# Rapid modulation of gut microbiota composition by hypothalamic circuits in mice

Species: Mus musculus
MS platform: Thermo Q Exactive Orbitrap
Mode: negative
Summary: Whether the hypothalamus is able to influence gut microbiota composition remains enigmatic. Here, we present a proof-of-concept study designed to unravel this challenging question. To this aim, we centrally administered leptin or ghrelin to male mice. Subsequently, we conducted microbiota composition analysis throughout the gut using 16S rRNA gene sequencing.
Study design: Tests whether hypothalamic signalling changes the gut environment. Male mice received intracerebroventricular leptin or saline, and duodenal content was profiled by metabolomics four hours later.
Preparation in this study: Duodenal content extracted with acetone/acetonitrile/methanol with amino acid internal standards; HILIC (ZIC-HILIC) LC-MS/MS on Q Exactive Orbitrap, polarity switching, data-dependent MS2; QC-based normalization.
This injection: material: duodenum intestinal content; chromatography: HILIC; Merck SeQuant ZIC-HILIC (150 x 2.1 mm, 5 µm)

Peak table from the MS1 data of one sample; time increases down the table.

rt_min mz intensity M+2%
12.06 124.0086 1.3e5 -
12.06 453.3048 6.2e4 -
12.06 88.0045 6.1e4 -
12.06 135.0519 6.1e4 -
12.06 141.0206 4.8e4 -
12.06 172.0626 3.6e4 -
12.06 345.1422 3.5e4 -
12.06 110.0261 2.8e4 -
12.12 149.0465 4.4e5 -
12.12 246.1097 4.1e5 -
12.12 200.0185 3.2e5 -
12.12 238.9943 2.3e5 -
12.12 125.0257 2.0e5 -
12.12 217.0082 1.8e5 -
12.12 345.1783 1.4e5 -
12.12 222.0000 1.2e5 -
12.12 83.0256 1.2e5 -
12.12 459.2203 7.2e4 -
12.12 96.0100 6.8e4 -
12.12 140.0366 6.7e4 -
12.12 306.9814 6.7e4 -
12.12 432.2103 6.2e4 -
12.12 154.9998 5.9e4 -
12.12 78.9592 4.9e4 -
12.12 228.0994 4.1e4 -
12.12 90.9114 3.7e4 -
12.12 299.2592 3.7e4 -
12.12 397.2598 3.4e4 -
12.12 229.0832 3.0e4 -
12.12 186.0781 2.9e4 -
12.17 566.2772 7.1e5 -
12.17 207.0452 4.8e5 -
12.17 68.9958 3.7e5 -
12.17 361.1733 3.0e5 -
12.17 85.0299 3.7e4 -
12.17 404.1050 3.1e4 -
12.17 250.0932 2.9e4 -
12.22 135.0320 4.1e5 -
12.22 347.1575 2.7e5 -
12.22 242.1150 2.2e5 -
12.22 172.9588 1.3e5 -
12.22 539.1371 1.2e5 -
12.22 185.0131 3.1e4 -
12.28 216.0994 8.2e5 -
12.28 290.1356 3.6e5 -
12.28 91.0288 1.9e5 -
12.28 418.1945 1.6e5 -
12.28 182.9829 1.5e5 -
12.28 229.0122 1.4e5 -
12.28 374.1683 9.8e4 -
12.28 388.1838 9.6e4 -
12.28 324.1202 5.7e4 -
12.28 200.0938 3.7e4 -
12.28 258.9157 3.5e4 -
12.33 66.0097 1.2e5 -
12.33 274.1043 6.3e4 -
12.33 318.1310 5.0e4 -
12.38 317.1468 6.5e5 -
12.38 247.0936 4.8e5 -
12.38 242.0521 2.7e5 -
12.38 215.0334 1.5e5 -
12.38 347.0399 1.2e5 -
12.38 405.2511 7.5e4 -
12.38 134.0009 5.3e4 -
12.38 208.9352 5.2e4 -
12.38 118.0061 4.8e4 -
12.38 144.9246 4.2e4 -
12.38 197.9639 4.1e4 -
12.38 217.9925 3.6e4 -
12.38 168.0677 2.7e4 -
12.38 203.1045 2.4e4 -
12.44 68.9958 3.2e5 -
12.44 86.0001 2.8e5 -
12.44 188.9825 1.8e5 -
12.44 218.9643 1.8e5 -
12.44 235.9539 1.5e5 -
12.44 230.0342 1.2e5 -
12.44 254.0153 8.8e4 -
12.44 82.9546 8.8e4 -
12.44 197.0230 7.5e4 -
12.44 144.0466 7.2e4 -
12.44 131.0919 5.0e4 -
12.44 213.0889 4.7e4 -
12.44 226.9968 4.6e4 -
12.44 445.2056 4.4e4 -
12.44 183.0052 4.4e4 -
12.44 116.9300 4.1e4 -
12.44 403.3069 3.9e4 -
12.44 162.9836 3.5e4 -
12.44 271.2278 3.5e4 -
12.44 115.0161 3.4e4 -
12.44 151.0412 3.1e4 -
12.49 238.0684 3.8e5 -
12.49 320.1465 2.2e5 -
12.49 526.2146 1.6e5 -
12.49 243.0601 1.3e5 -
12.49 224.0416 7.7e4 -
12.49 391.1836 5.8e4 -
12.49 157.9773 3.2e4 -
12.55 404.1789 3.5e5 -
